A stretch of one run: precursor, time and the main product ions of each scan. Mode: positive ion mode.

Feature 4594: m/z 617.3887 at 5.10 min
strong (>30%): 617.3858
weak (<5%): 498.3252 176.8825 516.3328 555.4047 178.8769 276.8829 396.8068 399.2517 470.7339 481.2968 573.3428 599.3852 131.8253 138.9560 149.1509 169.7908 185.8626 204.7854 207.1027 249.9316 253.1725 314.7872 328.6888 334.2307 358.2144 362.4052 362.7023

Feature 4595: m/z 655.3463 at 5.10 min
strong (>30%): 655.3439
medium (5-30%): 617.3788 176.8788
weak (<5%): 611.3282 94.9329 637.3192 536.2990 638.2987 149.8158 178.8693 180.8842 217.9045 225.1036 229.1192 231.0035 239.1134 242.7892 244.7530 302.9202 314.8621 327.9554 328.1870 330.7916 360.3055 360.9566 370.7573 447.5214 450.4964

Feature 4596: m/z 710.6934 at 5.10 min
strong (>30%): 655.3295 452.7154 550.6983 470.7491 176.8825 468.7510
medium (5-30%): 178.8844 306.8391 372.7516 414.7771 416.8777 428.4548 508.6875 514.7150 611.3317 623.6838 657.7855 126.0693 183.9821 196.9263 198.2261 232.1113 325.8591 347.7796 354.2833 366.8170 370.7519 386.8893

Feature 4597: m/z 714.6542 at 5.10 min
strong (>30%): 590.6367 510.6737 176.8825 452.7662 456.7161 508.6843
medium (5-30%): 178.8863 396.8152 410.9363 494.7989 528.7653 554.6927 608.6763 204.2126 215.0737 227.7915 228.2160 248.8906 253.8371 289.7242 295.2378 316.7977 325.3570 397.1372 418.7133 418.8858 424.9740 458.8059

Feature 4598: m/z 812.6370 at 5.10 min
strong (>30%): 590.6299 608.6729 688.6136 176.8825 552.7053
medium (5-30%): 510.6959 554.6994 592.6091 606.6601 626.7094 646.6092 690.5992 706.6311 474.7735 508.6717 550.7477 554.8020 564.7137 566.7059 584.6238 652.6628 162.0846 165.0232 178.8863 217.2080 224.1894 226.8423 243.9468

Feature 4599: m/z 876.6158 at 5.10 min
strong (>30%): 646.6021 690.5992 648.5977
medium (5-30%): 692.6097 176.8788 592.6296 660.6071 178.8787 590.6537 659.6033 688.5989 708.6573 372.8819 490.4445 594.6430 608.6486 610.6716 620.6131 652.6699 661.5900 668.5850 669.5883
weak (<5%): 182.1889 195.2142 221.0609 222.2661 225.8021 327.1923

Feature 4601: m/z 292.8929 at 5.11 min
strong (>30%): 176.8863 96.9329 94.9329
medium (5-30%): 84.9137 133.0236 156.8670 177.8914 219.7589 226.0323 277.0771 282.3419 192.8026 193.0544 194.8100 194.9924 199.9910 201.0338 203.1015 204.1744 205.0429 206.2642 207.9955 208.8213 208.9411 212.0669 213.0545 214.2130 214.7543

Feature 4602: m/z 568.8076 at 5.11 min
strong (>30%): 176.8825 372.7706 96.9288
medium (5-30%): 166.8026 370.7870 426.7576 41.0496 62.0341 90.9766 97.9289 130.0338 158.1157 204.9342 211.2613 235.7655 258.9339 261.7116 287.7469 311.2168 314.7872 316.8052 325.8743 341.7674 359.7908 364.9836 470.7065 505.6934 510.6800

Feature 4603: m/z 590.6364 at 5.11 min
strong (>30%): 176.8807 452.7154
medium (5-30%): 334.8759 436.7415 94.9343 229.9048 350.9055 432.8528 40.9614 46.9211 64.9239 78.9349 86.0258 148.0168 160.8221 178.8787 181.0393 190.8892 222.2158 232.8356 249.8494 252.9199 283.2542 294.8925 307.8739 311.8866 314.8022 316.7902

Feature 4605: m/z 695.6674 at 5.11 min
strong (>30%): 176.8807 178.8787 213.9478 372.7625 407.7688 452.7184
medium (5-30%): 52.9137 94.9288 96.9219 108.9759 118.0707 138.9262 165.1080 370.7816 383.0593 389.8528 412.7674 414.7771 416.7859 440.3556 463.2598 468.7449 510.6768 527.7994 529.3407 542.2715 549.9664 571.7858

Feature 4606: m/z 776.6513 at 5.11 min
strong (>30%): 590.6299 608.6729 176.8825
medium (5-30%): 510.6768 554.6994 592.6501 508.6875 610.6890 452.7124 454.7241 512.6828 552.6789 591.6550 600.6417 601.6306 652.6843
weak (<5%): 103.9302 144.1660 178.8844 213.9416 233.8381 302.2919 324.9794 362.3598 400.6739 414.7713 452.8918 456.7191

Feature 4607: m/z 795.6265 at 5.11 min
strong (>30%): 590.6367 591.6481 592.1370 592.6330 608.6694 609.7690 619.6401
medium (5-30%): 57.9398 176.8881 178.8806 194.8943 202.7652 217.7780 222.1341 304.7526 311.9784 340.8768 426.9057 452.7303 454.7151 460.7979 468.2339 510.7086 522.6623 551.7410 565.7261 574.6425 576.7196

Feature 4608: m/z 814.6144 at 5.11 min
strong (>30%): 646.5913 592.6365 176.8807 690.6251 590.6537 591.6447 610.6404
medium (5-30%): 608.6625 612.7606 648.6049 178.8844 180.8786 197.8761 274.9384 313.1039 362.4240 368.4499 395.8947 452.7782 454.1069 458.0536 458.7005 468.6810 478.4030 506.3668 510.7690 552.6954 556.6805

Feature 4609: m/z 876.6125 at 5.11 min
strong (>30%): 646.5984 648.6120 690.6177
medium (5-30%): 592.6227 176.8825 659.5925 692.6097 708.6424 590.6436 607.0582 608.6590 660.6035 661.5719 669.5992 710.6341 765.9873 94.9137 95.9062 191.1222 249.1789 281.7684 283.9619 326.9534 394.3638 404.9358 430.8435 512.6987 515.0115

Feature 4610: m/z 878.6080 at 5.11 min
strong (>30%): 648.6049 692.6172
medium (5-30%): 176.8863 646.6163 650.6143 661.6008 592.6433 611.6444 632.6304 694.6232 93.9986 110.0068 171.9936 178.8750 222.9245 258.1701 265.3207 305.1035 309.7187 327.1008 337.6850 342.8022 374.3977 458.0326 480.9701 526.3153 530.8388 558.7017

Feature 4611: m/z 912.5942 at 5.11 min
strong (>30%): 744.5714 788.6025 646.5913 690.6213 728.5713 176.8844 708.6387 746.5899
medium (5-30%): 284.1916 592.6365 648.6155 652.6699 692.5728 709.5780 730.5831 812.4877 878.5375 188.1940 195.9296 232.2248 234.1434 238.1733 251.8214 254.0968 279.7691 299.6758 416.0603 457.8341

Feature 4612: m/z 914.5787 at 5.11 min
strong (>30%): 728.5409 746.5899 648.5762 646.5949 688.6874 692.6024 730.5566
medium (5-30%): 176.8807 690.6435 708.6125 729.5503 730.6895 748.5535 790.6165 57.0405 125.9494 178.8750 216.8871 248.0754 280.8633 288.7873 316.8977 320.7471 389.6780 402.9981 554.6531 575.8660 577.4522

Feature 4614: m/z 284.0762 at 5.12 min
strong (>30%): 62.8940 65.9529 77.0585 90.0130 97.0661 115.0381 152.0695 225.0494 241.8951 185.8306 188.7926 192.0059 192.7817 194.0463 194.8360 198.0724 198.9535 199.9976 200.9826 203.7816 204.9871 205.8048 210.1522 214.2342 218.7669 220.1222 220.8150 221.0719

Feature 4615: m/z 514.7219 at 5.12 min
strong (>30%): 176.8812 452.7167
medium (5-30%): 178.8811 314.7956 372.7744 416.7498 188.1964 318.9007 414.7525 103.8718 104.0882 127.1228 241.1394 274.9229 288.1460 316.8111 334.8820 358.9127 370.7827 381.2142 390.7368 416.9076 422.0166 446.8837 475.0995 478.0141 492.3213 510.7990

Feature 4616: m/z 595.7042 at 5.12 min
strong (>30%): 176.8830 135.8348 167.2172 178.8830 85.0940 172.0678 228.1147 236.9415 242.9213 287.0830 295.1758 316.7986 320.6549 321.2289 323.7325 374.8013 382.8623 385.0268 387.0425 388.4262 389.1106 390.8507 416.7498 454.4317 481.7885 483.4032 500.3208 535.0515

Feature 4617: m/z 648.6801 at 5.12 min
strong (>30%): 452.7227 176.8756 314.7956
medium (5-30%): 48.9715 72.9174 92.9865 95.0606 96.9360 110.9184 147.8121 178.8755 216.0978 221.1994 256.7862 256.9506 277.1246 333.7000 354.8056 385.3964 426.7617 430.9235 440.7816 454.2400 454.7044 480.8420 495.1349 508.7587 510.7831

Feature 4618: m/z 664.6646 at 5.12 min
strong (>30%): 176.8793 146.8228 468.7706 40.0332 109.1171 166.8394 175.9945 191.9806 230.9807 263.9429 275.1886 275.7040 278.1198 331.2068 370.7800 375.9286 377.1258 408.8718 419.1517 434.9178 457.2612 496.6903 536.7172 539.3414 552.6606 555.1711 574.1423 658.7104

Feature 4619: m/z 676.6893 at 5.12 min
strong (>30%): 508.6890 454.7164 452.7137
medium (5-30%): 552.7102 176.8830 510.6942 416.7785 472.7498 554.7043
weak (<5%): 41.0488 61.9889 92.9649 94.9263 123.9531 152.0244 178.8849 186.0241 194.7772 271.8185 272.9550 314.7981 315.9337 323.0046 328.1422 374.7632 392.8454 414.7725 417.9442

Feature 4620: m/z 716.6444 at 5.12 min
strong (>30%): 592.6347 512.6811 176.8793 354.8003 370.7692 396.8080 454.7164 508.6890 510.6942 550.7559
medium (5-30%): 48.0582 85.0940 96.1048 170.8973 177.1299 196.9012 210.1094 231.8530 254.1670 284.7281 354.0463 395.4737 398.7953 399.7164 412.7914 414.7954 436.7486 452.7316

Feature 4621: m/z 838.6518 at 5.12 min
strong (>30%): 590.6486 592.6347
medium (5-30%): 608.6711 610.6560 591.6396 176.8756 508.6890 652.6467
weak (<5%): 452.7256 461.1069 510.6942 554.6877 570.8201 593.6512 594.6310 600.6227 608.8237 650.6592 153.8458 178.8492 210.8434 211.9488 232.8126 237.7383 246.9198 260.8309 432.7430 441.7145

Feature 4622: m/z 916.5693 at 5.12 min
strong (>30%): 730.5397 590.6179 672.6448 592.6381 670.1577 748.5902 885.0253
medium (5-30%): 59.0655 66.0100 164.1960 176.8737 280.9983 300.9065 324.7903 337.9340 383.0191 424.1239 429.8855 475.3232 482.2328 483.6752 542.0898 589.6517 591.6362 608.6503 610.6525 639.8318 650.5911

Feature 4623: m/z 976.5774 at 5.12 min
strong (>30%): 730.5435 728.5696 746.5882
medium (5-30%): 748.6133 176.8774 702.5930 729.5334 168.1745 178.8793 207.1720 231.9857 237.0800 251.9627 335.7158 363.8391 427.6884 440.8997 469.4585 483.7184 525.2631 610.0380 638.7587 642.4259 648.6103 656.7748 661.4653 671.8431 690.5938

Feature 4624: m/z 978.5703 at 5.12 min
strong (>30%): 730.5624 732.5619 176.8793 630.6154 701.6024 723.2458 740.5524 748.5594
medium (5-30%): 229.7350 291.3540 292.7278 363.3915 381.1703 413.8057 439.5403 472.6582 505.2683 613.3435 639.2951 640.7991 647.8696 652.4995 664.5449 673.3521 688.5530 690.6824 692.5895 701.4275

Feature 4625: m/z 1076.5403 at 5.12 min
strong (>30%): 828.5280 784.5529 786.4908 799.5230 830.5478 846.5494
medium (5-30%): 171.1473 176.8812 231.1794 249.1020 276.0285 327.0814 329.1052 340.2735 366.9472 395.9098 415.1447 478.3552 554.0028 557.4284 683.4072 703.1667 730.7106 747.1298 771.4719 772.0810 772.5887 775.5212

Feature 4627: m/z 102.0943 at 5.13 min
strong (>30%): 58.0663
medium (5-30%): 59.0741 42.0371 43.0168 61.0300 72.0476 87.0694
weak (<5%): 41.0416 44.0506 48.0748 56.0547 86.0574 41.9114 45.0157 46.0322 46.9964 48.9450 49.9758 53.9679 55.9463 57.0576 60.0666 63.8988 67.0094 69.0203 69.9528 71.0727 74.0680

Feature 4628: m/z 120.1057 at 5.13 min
strong (>30%): 58.0663 102.0948 59.0741
medium (5-30%): 60.0818 43.0186 120.1047
weak (<5%): 61.0300 44.0506 45.0572 74.0970

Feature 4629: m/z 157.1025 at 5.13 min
strong (>30%): 70.0669
medium (5-30%): 102.0976 111.0591 42.0371 54.9845 58.0674 82.0556 83.0631 94.0493 98.9793
weak (<5%): 55.9243 59.0730 60.0829 72.0142 76.9475 112.0997 116.0745 150.9019 43.0149 44.0488 44.9704 95.9643 111.9406 113.1064 115.0472 117.8528 119.9368 120.1031

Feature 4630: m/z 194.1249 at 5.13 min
strong (>30%): 135.0497 107.0526
medium (5-30%): 40.9624 58.0695 98.9779 59.0287 79.0587 80.0452 84.0665 111.0546 149.1152 189.2274 130.9493 131.9225 133.8308 135.8921 137.0792 138.0500 138.8918 140.9899 142.1520 143.8915 150.1071 151.9915 152.1267 153.1424 154.1929 154.8061

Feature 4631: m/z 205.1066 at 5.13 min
strong (>30%): 100.0251 60.0829
medium (5-30%): 85.0305 86.0378 146.0286
weak (<5%): 74.0100 96.0814 40.9849 44.0087 44.9827 46.0655 67.0451 71.0443 72.0536 73.0171 81.0530 84.0498 102.0692 118.0313 179.0052

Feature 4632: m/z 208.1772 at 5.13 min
strong (>30%): 208.1766
medium (5-30%): 193.1526 192.1442 60.0840 100.0237 123.0691 178.1244 58.0738 59.0503 90.0823 107.8539 118.0924 136.0822 164.1312 171.1289
weak (<5%): 42.9449 45.0345 45.9397 138.8338 142.0850 143.0230 146.0337 147.1704 149.9247 150.1829 152.8174 160.1371 160.9652

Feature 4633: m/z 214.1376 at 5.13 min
strong (>30%): 70.0669 84.0845
medium (5-30%): 109.0745 128.0753 72.0810 98.9807 100.0771
weak (<5%): 51.0154 55.0574 60.0568 67.0486 82.0671 87.0563 91.9783 97.0522 107.1283 112.0997 114.1100 121.9134 130.1031 143.1306 193.1526 208.1766 139.0724 141.8338 148.9540 149.0826 150.1002

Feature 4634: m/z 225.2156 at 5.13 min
strong (>30%): 82.9978 96.0841 70.0681 84.0845 101.0128 113.1093 77.0437 84.9139 86.9108 95.0606 111.0147 118.1612 122.0686 147.1448 162.1423 198.9575
medium (5-30%): 139.1304 140.0004 141.9158 143.0263 145.0182 146.0694 150.9088 152.9390 154.0987 157.8229 158.8451 162.8589

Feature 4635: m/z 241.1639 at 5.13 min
strong (>30%): 241.1612 98.9779 58.0663
medium (5-30%): 178.8793 94.9332 96.9291 196.1014 40.9606 84.0845 144.1091 54.9866 70.0692 128.1119 213.1741 213.9957
weak (<5%): 42.0371 56.9473 98.0628 126.0949 130.9976 147.0613 152.1111 168.1016 223.0468 232.0306 44.9130 161.0829 161.8311

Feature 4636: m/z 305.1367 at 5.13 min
strong (>30%): 150.0555 243.1294 244.1209 98.9793 110.0764 112.0938 214.1026 226.1048 270.0997 120.0600 124.0783 196.1073 232.1162 261.1420 288.1079
medium (5-30%): 56.8890 94.9305 95.0661 101.9841 103.9219 118.0023 127.0436 134.0748 140.0735 143.1339 149.0861 152.0816 159.0754

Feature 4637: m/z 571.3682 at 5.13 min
strong (>30%): 571.3708
medium (5-30%): 176.8830 94.9305 150.0537 224.9714 245.8763 270.0904 276.8673 277.8972 281.0572 413.7771 419.3215 451.9635 487.8785 529.9276 355.3061 355.9024 358.8008 360.0878 362.1789 366.1078 411.3849 412.0294 412.8000 414.9557 416.8358 417.6684 417.7919

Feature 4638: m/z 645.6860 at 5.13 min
strong (>30%): 571.3507 47.9395 63.9606 76.9487 134.1480 142.9625 152.1960 176.8756 178.8736 242.7592 266.7656 342.3896 420.8741 431.1920 477.7345 537.6651 591.1918 622.2615 633.1060
medium (5-30%): 395.4653 459.7077 459.8855 460.9530 462.7138 463.0585 463.3307 463.6605 467.2109

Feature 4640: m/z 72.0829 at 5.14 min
strong (>30%): 42.0379 57.0597 55.0584
medium (5-30%): 42.8197 45.6781 52.3734 56.0525 58.2399 67.9931 72.0821 40.0545 40.9408 44.0543 44.9063 47.0571 47.9793 52.0383 55.7069 55.9116 57.3499 57.9303 58.5503 58.7375 59.3790 59.7120 60.1363 60.5653 61.4732

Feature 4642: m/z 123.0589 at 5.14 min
strong (>30%): 42.0361 80.0527
medium (5-30%): 41.0263 78.0361 57.0587 123.0596
weak (<5%): 53.0366 55.0584 58.0684 72.0857 77.0424 81.0719 82.0619 51.0224 59.0762 78.9562 94.0642 95.0550 105.9532 109.9746 118.0832 48.9636 50.0116 52.0718 54.0237 56.0473 61.0596 70.0692

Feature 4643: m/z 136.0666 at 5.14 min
strong (>30%): 119.0396 136.0673 92.0281 91.0559
medium (5-30%): 94.0438 107.0525 109.0157 40.0207 80.0489 63.0914 67.0289 77.0189 129.1191 41.0533 41.9232 43.0453 44.0366 46.9222 52.0231 58.0620 58.9585 61.0849 61.9645 65.0407 67.9526 73.0759 73.9785 76.1102

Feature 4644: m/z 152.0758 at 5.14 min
strong (>30%): 107.0758 134.0649 77.0387 80.0502 152.0763
medium (5-30%): 43.0287 56.0546 58.0245 61.0146 79.0562 81.0529 106.0675 119.0442 136.0591 137.1120 150.1776 41.0056 65.0951 68.9607 70.0539 101.8690 101.9939 102.1373 102.9784 107.9414 109.9480 111.0042 111.9330

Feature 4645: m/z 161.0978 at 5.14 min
strong (>30%): 56.0504 42.0343 74.0607
medium (5-30%): 71.0632 43.0195 57.0332 76.0428 98.0655 99.0575 100.0418 70.0645 84.0445 102.0592 117.0698 58.0663 72.0463 79.0449 97.0799
weak (<5%): 44.0515 52.0211 54.0257 59.0665 60.0448 66.0340 68.0499 82.0658 85.0343 109.8626

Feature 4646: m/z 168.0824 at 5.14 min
strong (>30%): 95.0632
medium (5-30%): 109.0671 68.0499 107.0642 124.0907 97.0799 83.0631 82.0530 80.0514
weak (<5%): 56.0515 42.0352 81.0453

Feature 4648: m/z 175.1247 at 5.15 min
strong (>30%): 70.0668
medium (5-30%): 43.0305 51.0505 60.0589 73.0122 74.0087 79.0562 98.0627 98.9834 112.0223 116.0729 130.1030 134.0633 44.0469 58.9974 71.0490 72.0869 93.0461 95.0619 96.0469 101.0042 115.0501 129.0488 132.0451
weak (<5%): 127.8463 132.8635 133.1325 136.8981

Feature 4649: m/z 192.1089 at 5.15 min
strong (>30%): 147.1089 192.1109
medium (5-30%): 146.1015 119.0733 176.0708 177.0886
weak (<5%): 41.0290 61.0267 69.9093 70.0539 103.9462 118.0450 123.1376 132.0774 149.1203 154.9021 174.0941 175.2177 177.8449 44.9063 46.9154 48.0767 48.9725 131.0779 133.9283 134.1089 135.1100 140.0219

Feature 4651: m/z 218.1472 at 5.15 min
strong (>30%): 85.0317 159.0700 113.0629 43.0204
medium (5-30%): 115.0441 87.0444 145.0824 60.0840 69.0366 98.9750 144.1022
weak (<5%): 45.0383 57.0342 58.0663 99.9927 103.8660 119.0641 122.8570 128.0545 155.0631 158.1001 213.9359 146.0862 146.9879 148.9024 149.1477 151.9013 152.8085

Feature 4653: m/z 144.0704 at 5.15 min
strong (>30%): 61.8860 66.9611 98.0738 40.9336 41.0398 42.9108 43.9602 44.9336 50.0285 57.9421 64.9184 66.0202 67.0681 67.9873 70.0609 72.8970 74.9024 75.0071 75.9447 78.9350 80.8873 100.9520 101.9286 102.9856 106.1225 109.8847 110.9716 112.0223

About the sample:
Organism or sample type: Homo sapiens
Mass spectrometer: ABI Sciex 6600 TripleTOF
Study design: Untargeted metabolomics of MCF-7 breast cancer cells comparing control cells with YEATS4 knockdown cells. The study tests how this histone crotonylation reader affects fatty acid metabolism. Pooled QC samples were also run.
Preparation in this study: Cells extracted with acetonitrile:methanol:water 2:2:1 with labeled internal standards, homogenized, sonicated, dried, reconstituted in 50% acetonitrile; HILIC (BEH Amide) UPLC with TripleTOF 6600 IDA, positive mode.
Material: breast cancer cells
Strain: MCF-7
Genotype: wild type
Sample: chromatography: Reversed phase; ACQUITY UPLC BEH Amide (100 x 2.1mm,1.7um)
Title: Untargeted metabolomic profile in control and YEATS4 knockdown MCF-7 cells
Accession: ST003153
